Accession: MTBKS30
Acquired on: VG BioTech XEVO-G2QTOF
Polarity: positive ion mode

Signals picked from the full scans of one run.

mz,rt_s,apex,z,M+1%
308.083,119,5.1e2,-,-
193.066,119,5.2e2,-,-
307.083,119,3.5e2,-,-
141.958,119,4.8e2,-,-
356.106,120,4.1e2,-,-
129.056,120,3.2e2,-,-
165.054,120,3.5e2,-,-
130.052,120,3.2e2,-,-
411.070,121,7.2e2,-,-
308.090,121,6.8e2,-,-
203.082,121,6.0e2,-,-
426.028,121,5.3e2,-,-
202.951,121,5.1e2,-,-
139.040,121,3.0e2,-,-
605.233,121,4.9e2,1,30
353.087,121,6.2e2,-,-
313.093,121,6.1e2,-,-
164.046,121,4.9e2,-,-
128.949,121,3.6e2,-,-
180.087,121,3.2e2,-,-
168.104,121,3.9e2,-,-
221.092,121,3.8e2,-,-
157.051,121,3.6e2,-,-
356.116,121,3.2e2,-,-
202.957,121,3.5e2,-,-
337.088,121,3.1e2,-,-
168.100,121,4.7e2,-,-
175.087,121,3.2e2,-,-
193.071,122,6.9e2,-,-
142.125,122,3.2e2,-,-
353.095,122,3.2e2,-,-
202.953,123,4.8e2,-,-
538.123,123,4.5e2,-,-
307.083,123,4.1e2,-,-
308.080,123,3.2e2,-,-
164.040,123,3.2e2,-,-
605.231,123,5.3e2,-,-
305.061,123,4.6e2,-,-
169.975,123,3.6e2,-,-
193.073,123,6.9e2,-,-
182.985,124,4.3e2,-,-
305.070,124,4.9e2,-,-
153.040,124,3.3e2,-,-
271.077,124,4.0e2,-,-
303.080,124,3.5e2,-,-
202.950,124,5.2e2,-,-
142.122,124,4.9e2,-,-
193.069,124,6.5e2,-,-
168.105,125,4.6e2,-,-
166.086,125,4.7e2,-,-
303.086,125,4.6e2,-,-
538.147,125,3.9e2,-,-
111.020,125,3.5e2,-,-
163.045,125,3.3e2,-,-
239.175,125,3.2e2,-,-
308.092,125,6.1e2,-,-
303.081,125,3.7e2,-,-
342.141,125,3.7e2,-,-
342.135,125,3.9e2,-,-
202.951,127,6.7e2,-,-
169.979,127,4.5e2,-,-
538.110,127,3.1e2,-,-
150.070,128,3.6e2,-,-
127.071,129,7.6e2,-,-
540.141,129,3.6e2,-,-
193.074,129,4.3e2,-,-
271.069,130,5.3e2,-,-
271.082,130,5.0e2,-,-
169.976,130,4.3e2,-,-
128.946,130,3.8e2,-,-
110.018,130,3.7e2,-,-
182.985,130,3.5e2,-,-
111.023,130,3.1e2,-,-
186.956,131,4.5e2,-,-
139.039,131,6.2e2,-,-
142.122,131,4.3e2,-,-
252.139,131,3.8e2,-,-
171.992,131,3.4e2,-,-
411.069,132,3.7e2,-,-
169.979,132,4.4e2,-,-
193.074,132,6.3e2,-,-
169.975,133,3.0e2,-,-
247.128,133,8.0e2,-,-
234.114,133,3.1e2,-,-
355.104,133,6.9e2,1,21
308.085,133,3.9e2,-,-
128.951,134,5.9e2,-,-
193.075,134,4.0e2,-,-
206.049,134,3.8e2,-,-
202.954,134,5.1e2,-,-
169.979,134,3.7e2,-,-
111.019,135,3.8e2,-,-
163.035,135,5.5e2,-,-
130.966,135,8.2e2,-,-
163.041,135,7.3e2,-,-
141.958,135,4.4e2,-,-
171.992,136,3.3e2,-,-
169.978,136,4.6e2,-,-
163.038,136,5.5e2,-,-
149.059,137,5.0e2,-,-
121.072,137,3.3e2,-,-
131.049,137,5.6e2,-,-
103.054,137,4.5e2,-,-
135.067,137,5.3e2,-,-
158.072,137,4.5e2,-,-
158.069,137,3.7e2,-,-
237.086,138,3.6e2,-,-
206.047,138,4.6e2,-,-
141.961,138,3.4e2,-,-
131.045,138,3.4e2,-,-
163.037,138,4.2e2,-,-
202.952,138,4.7e2,-,-
251.136,138,3.8e2,-,-
308.094,138,3.3e2,-,-
169.977,138,4.0e2,-,-
180.087,139,6.2e2,-,-
169.974,139,3.5e2,-,-
163.037,139,3.1e2,-,-
415.097,139,3.1e2,-,-
182.983,140,4.1e2,-,-
186.958,140,3.9e2,-,-
202.951,140,5.1e2,-,-
197.076,140,5.9e2,-,-
171.995,141,3.1e2,-,-
141.958,141,4.3e2,-,-
308.090,141,3.8e2,-,-
166.088,141,3.2e2,-,-
166.083,142,3.8e2,-,-
251.132,142,4.4e2,-,-
128.950,142,5.5e2,-,-
251.141,142,5.8e2,1,13
384.114,143,3.2e2,-,-
130.967,143,7.7e2,-,-
186.955,143,3.2e2,-,-
182.983,143,3.3e2,-,-
171.992,143,3.7e2,-,-
169.050,144,4.3e2,-,-
202.950,144,5.2e2,-,-
141.958,144,4.4e2,-,-
158.083,144,3.1e2,-,-
169.976,144,4.7e2,-,-
163.036,145,7.0e2,-,-
110.020,145,4.0e2,-,-
157.133,145,3.7e2,-,-
692.198,145,3.2e2,-,-
202.949,145,3.1e2,-,-
234.113,145,6.3e2,-,-
355.100,146,5.7e2,-,-
515.112,146,5.1e2,-,-
202.104,146,4.5e2,-,-
221.119,146,3.7e2,-,-
499.126,146,6.6e2,-,-
705.163,146,3.5e2,-,-
515.124,146,7.6e2,-,-
710.209,146,4.0e2,-,-
111.020,146,3.9e2,-,-
273.063,146,6.2e2,-,-
186.956,147,4.7e2,-,-
481.204,147,3.3e2,-,-
705.172,147,6.6e2,-,-
141.957,147,4.4e2,-,-
182.986,147,3.6e2,-,-
762.116,147,3.1e2,-,-
689.171,147,4.0e2,-,-
283.169,147,3.9e2,-,-
308.088,147,3.5e2,-,-
707.171,148,4.2e2,-,-
181.051,148,3.8e2,-,-
158.081,148,6.5e2,-,-
689.192,148,3.3e2,-,-
396.125,148,3.2e2,-,-
747.156,148,5.2e2,-,-
710.201,148,6.1e2,1,34
726.223,148,4.0e2,1,39
747.145,148,3.9e2,-,-
354.097,148,3.4e2,-,-
353.086,149,5.0e2,1,36
110.020,149,4.3e2,-,-
169.976,149,4.1e2,-,-
762.125,149,3.3e2,-,-
382.060,149,3.4e2,-,-
449.043,149,3.2e2,-,-
709.216,149,8.4e2,-,-
273.064,149,7.7e2,-,-
500.129,149,4.4e2,-,-
408.013,149,3.1e2,-,-
708.183,149,3.5e2,-,-
396.131,149,4.5e2,1,24
139.039,149,4.2e2,-,-
308.092,149,4.1e2,-,-
141.960,149,3.2e2,-,-
500.118,149,3.1e2,-,-
327.107,149,7.3e2,-,-
235.143,149,7.0e2,-,-
181.048,149,4.8e2,-,-
164.040,149,4.0e2,-,-
356.105,149,5.3e2,-,-
135.044,149,5.0e2,-,-
157.049,149,4.7e2,-,-
706.175,150,4.0e2,-,-
179.034,150,4.6e2,-,-
710.213,150,4.5e2,-,-
516.111,150,3.6e2,-,-
707.197,150,5.1e2,-,-
516.131,150,4.9e2,-,-
705.182,150,6.7e2,-,-
341.063,150,5.3e2,-,-
747.144,151,4.1e2,-,-
186.954,151,3.8e2,-,-
499.132,151,4.4e2,1,35
113.965,151,3.3e2,-,-
251.142,151,5.2e2,-,-
341.068,151,4.2e2,-,-
397.199,151,3.5e2,-,-
202.952,152,3.3e2,-,-
515.104,152,4.2e2,-,-
709.215,152,4.2e2,-,-
707.194,152,3.2e2,1,38
186.957,152,3.6e2,-,-
355.106,153,5.7e2,-,-
689.173,153,3.4e2,1,24
171.994,153,3.3e2,-,-
122.097,153,3.5e2,-,-
128.950,154,5.4e2,-,-
691.203,154,3.4e2,-,-
515.108,154,3.3e2,-,-
105.070,154,5.5e2,-,-
335.112,154,4.8e2,-,-
163.035,154,8.3e2,-,-
206.046,154,8.1e2,-,-
342.216,154,4.5e2,-,-
169.977,154,3.5e2,-,-
517.144,154,7.6e2,-,-
515.122,154,4.9e2,-,-
169.973,154,3.7e2,-,-
517.134,155,8.3e2,-,-
515.129,155,5.5e2,-,-
335.106,155,4.9e2,-,-
691.196,155,3.4e2,-,-
141.959,155,3.1e2,-,-
335.114,155,4.2e2,-,-
110.019,155,4.0e2,-,-
186.954,155,3.6e2,-,-
709.180,156,3.4e2,-,-
206.042,156,3.1e2,-,-
163.042,156,6.6e2,-,-
517.121,156,4.9e2,-,-
308.090,156,3.7e2,-,-
691.188,156,5.0e2,-,-
517.135,157,8.4e2,-,-
130.965,157,5.2e2,-,-
111.020,157,4.0e2,-,-
325.077,158,5.4e2,-,-
691.202,158,5.2e2,-,-
141.956,158,3.2e2,-,-
169.978,158,3.1e2,-,-
128.952,158,3.5e2,-,-
450.042,158,3.2e2,-,-
499.133,159,3.8e2,-,-
145.024,159,3.3e2,-,-
760.103,159,3.2e2,-,-
409.021,159,3.9e2,-,-
391.043,159,6.8e2,-,-
709.206,159,4.8e2,-,-
517.147,159,4.4e2,1,29
193.071,159,6.3e2,-,-
391.036,159,5.2e2,-,-
760.089,159,3.3e2,-,-
761.120,159,3.4e2,-,-
517.126,160,4.0e2,-,-
1116.170,160,5.0e2,-,-
763.137,160,3.3e2,-,-
551.133,160,3.2e2,-,-
398.144,160,8.4e2,1,21
157.051,160,4.0e2,-,-
408.007,160,3.6e2,-,-
308.090,160,3.1e2,-,-
288.018,160,7.2e2,-,-
728.177,160,3.6e2,2,143
763.104,160,4.8e2,-,-
496.235,160,3.1e2,-,-
391.038,160,4.6e2,-,-
183.064,160,4.4e2,-,-
601.090,160,3.4e2,1,47
495.255,160,3.3e2,-,-
395.066,160,3.2e2,-,-
495.242,161,8.0e2,-,-
157.048,161,3.3e2,-,-
248.125,161,3.1e2,-,-
354.096,161,4.4e2,-,-
335.077,161,3.7e2,1,24
377.086,161,3.1e2,-,-
517.118,161,4.3e2,-,-
500.123,161,3.8e2,-,-
1115.173,161,3.4e2,-,-
1119.243,161,3.4e2,-,-
1116.197,161,8.0e2,-,-
1115.222,161,4.0e2,-,-
517.131,161,6.7e2,-,-
1471.303,161,5.2e2,1,93
728.174,161,4.7e2,-,-
601.083,161,3.7e2,-,-
689.175,161,4.1e2,-,-
728.159,161,3.5e2,-,-
709.213,161,3.4e2,1,53
391.050,161,3.4e2,-,-
141.958,161,3.3e2,-,-
182.057,161,3.2e2,-,-
307.077,161,3.1e2,-,-
182.052,161,4.3e2,-,-
551.120,161,4.2e2,-,-
395.060,161,3.7e2,-,-
497.115,162,7.0e2,1,27
135.044,162,5.7e2,-,-
495.239,162,6.7e2,1,26
707.183,162,6.3e2,-,-
449.194,162,4.5e2,-,-
288.012,162,3.7e2,-,-
335.071,162,3.9e2,-,-
1471.286,162,5.6e2,-,-
251.139,162,4.1e2,-,-
135.043,162,5.2e2,-,-
1116.177,162,5.2e2,-,-
449.185,162,3.6e2,-,-
401.156,162,3.4e2,-,-
177.055,162,7.0e2,-,-
338.100,162,4.5e2,-,-
1115.197,162,6.6e2,-,-
515.105,162,5.1e2,-,-
1114.201,163,4.5e2,-,-
728.177,163,4.4e2,2,105
235.142,163,3.2e2,-,-
691.206,163,5.9e2,-,-
289.113,163,4.1e2,-,-
515.134,163,3.5e2,-,-
762.100,163,4.2e2,-,-
551.127,163,5.7e2,-,-
709.213,163,4.3e2,-,-
763.109,163,3.6e2,-,-
308.089,163,3.3e2,-,-
1118.199,163,4.0e2,-,-
1114.174,163,4.1e2,-,-
447.111,163,3.6e2,-,-
177.050,163,3.5e2,-,-
551.624,163,3.3e2,-,-
354.090,163,7.1e2,-,-
449.198,164,4.7e2,-,-
517.132,164,4.4e2,-,-
353.075,164,5.5e2,-,-
707.209,164,3.2e2,-,-
1117.228,164,8.2e2,-,-
709.190,164,5.0e2,-,-
762.093,164,3.5e2,-,-
337.077,164,4.3e2,-,-
307.167,164,8.2e2,-,-
692.187,164,6.3e2,-,-
335.077,164,5.5e2,-,-
762.113,164,7.4e2,-,-
747.158,164,3.9e2,-,-
707.183,164,3.7e2,-,-
1116.217,164,4.9e2,-,-
447.118,164,6.4e2,-,-
709.201,164,4.4e2,-,-
307.172,165,7.7e2,-,-
394.061,165,6.1e2,1,36
165.047,165,3.7e2,-,-
551.135,165,3.7e2,-,-
288.012,165,4.8e2,-,-
353.092,165,5.9e2,-,-
692.175,165,3.1e2,-,-
353.083,165,7.3e2,-,-
408.016,165,3.6e2,-,-
202.955,165,3.1e2,-,-
762.125,166,4.2e2,-,-
709.192,166,4.1e2,1,32
325.085,166,3.7e2,-,-
517.137,166,4.2e2,-,-
515.120,166,3.8e2,-,-
393.066,166,7.3e2,-,-
169.975,166,3.8e2,-,-
356.105,167,5.6e2,-,-
111.021,167,3.6e2,-,-
110.016,167,3.3e2,-,-
288.019,167,4.0e2,-,-
691.158,167,4.2e2,-,-
354.089,167,3.8e2,-,-
162.057,167,4.8e2,-,-
169.975,167,3.2e2,-,-
192.066,167,3.0e2,-,-
691.174,168,7.1e2,-,-
202.953,168,3.3e2,-,-
186.958,168,3.5e2,-,-
354.089,168,3.4e2,-,-
179.035,168,3.5e2,-,-
146.061,168,3.4e2,-,-
356.110,169,3.3e2,-,-
111.021,169,3.1e2,-,-
181.049,169,3.7e2,-,-
158.002,169,3.3e2,-,-
182.986,169,3.6e2,-,-
